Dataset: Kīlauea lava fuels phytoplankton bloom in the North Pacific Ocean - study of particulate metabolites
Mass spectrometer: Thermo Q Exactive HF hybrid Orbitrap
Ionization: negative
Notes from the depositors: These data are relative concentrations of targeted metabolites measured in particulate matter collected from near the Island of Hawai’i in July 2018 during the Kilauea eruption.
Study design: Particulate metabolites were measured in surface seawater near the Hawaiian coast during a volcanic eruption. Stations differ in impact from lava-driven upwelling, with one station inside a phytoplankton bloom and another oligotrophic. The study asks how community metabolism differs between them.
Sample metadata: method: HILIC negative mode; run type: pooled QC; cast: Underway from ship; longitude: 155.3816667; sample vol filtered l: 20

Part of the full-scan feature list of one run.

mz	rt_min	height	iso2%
61.0093	16.15	9.2e4	-
252.9214	16.15	8.4e4	-
89.0233	16.15	6.9e4	-
129.0547	16.17	6.6e4	-
60.9567	16.18	2.3e5	-
284.8771	16.18	1.0e5	-
63.9996	16.18	9.1e4	-
107.0353	16.20	2.8e5	-
109.0397	16.20	1.9e5	-
132.0558	16.20	1.1e5	-
214.0807	16.21	2.4e5	-
233.1545	16.21	9.4e4	-
127.8964	16.21	8.0e4	-
114.9331	16.25	2.5e5	-
61.0269	16.26	2.0e5	-
117.0911	16.26	6.3e4	-
60.9571	16.28	1.8e5	-
237.9046	16.31	6.4e4	-
272.9247	16.32	9.9e4	-
171.1384	16.34	9.1e4	-
165.0188	16.39	7.9e4	-
98.0237	16.39	6.7e4	-
214.0821	16.42	2.0e5	-
61.0274	16.42	1.8e5	-
87.0077	16.42	6.2e4	-
111.0190	16.44	7.8e4	-
129.0548	16.44	5.7e4	-
160.9787	16.47	6.5e4	-
60.9672	16.48	3.4e5	-
61.0087	16.50	8.1e4	-
284.2683	16.52	8.8e4	-
107.0492	16.52	7.3e4	-
237.1247	16.55	1.2e5	-
118.9259	16.58	1.9e5	-
236.8707	16.60	9.2e4	-
214.9336	16.60	7.7e4	-
166.0537	16.61	3.6e5	-
199.1700	16.61	7.4e4	-
109.0398	16.63	2.5e5	-
60.9739	16.63	1.3e5	-
242.8732	16.63	6.9e4	-
61.0359	16.66	1.7e5	-
61.0046	16.66	1.2e5	-
233.1547	16.66	7.1e4	-
61.0106	16.69	9.0e4	-
249.9121	16.74	6.9e4	-
279.8902	16.75	7.7e4	-
199.1699	16.77	6.7e4	-
149.0085	16.77	5.9e4	-
107.0352	16.79	3.4e5	-
60.9826	16.79	3.3e5	-
132.0559	16.79	1.6e5	-
191.9753	16.79	9.9e4	-
171.1385	16.79	9.5e4	-
239.8713	16.82	6.9e4	-
60.9567	16.84	2.2e5	-
233.1547	16.85	1.1e5	-
88.0029	16.85	5.1e4	-
107.0353	16.87	3.5e5	-
186.9330	16.87	1.1e5	-
172.9574	16.87	6.6e4	-
283.6297	16.88	8.1e4	-
60.9672	16.90	3.6e5	-
127.8964	16.90	9.5e4	-
242.8733	16.90	8.0e4	-
346.8723	16.91	1.8e5	-
214.8328	16.91	7.2e4	-
152.0345	16.91	6.7e4	-
87.0076	16.91	6.5e4	-
212.8345	16.91	5.7e4	-
192.9720	16.93	1.1e5	-
187.9303	16.93	9.9e4	-
241.8952	16.93	7.2e4	-
107.0492	16.95	6.4e4	-
234.9476	16.95	5.6e4	-
129.0911	16.96	1.7e5	-
306.9005	16.96	1.0e5	-
60.9739	16.96	9.4e4	-
85.0284	16.96	8.9e4	-
348.8703	16.98	1.1e5	-
237.9045	16.98	9.6e4	-
250.8945	16.98	8.8e4	-
256.8908	16.98	8.2e4	-
116.9335	17.00	2.4e5	-
60.9571	17.00	1.7e5	-
284.2683	17.00	8.9e4	-
328.9061	17.00	7.2e4	-
200.9118	17.00	6.7e4	-
103.0390	17.00	6.4e4	-
212.1316	17.00	5.8e4	-
107.9331	17.01	1.1e5	-
139.9372	17.01	9.4e4	-
224.8777	17.03	1.0e5	-
125.8991	17.06	1.8e5	-
61.0091	17.06	1.2e5	-
172.9764	17.06	8.7e4	-
227.7455	17.07	1.3e5	-
238.9080	17.11	9.2e4	-
233.1547	17.11	7.2e4	-
148.1124	17.11	6.5e4	-
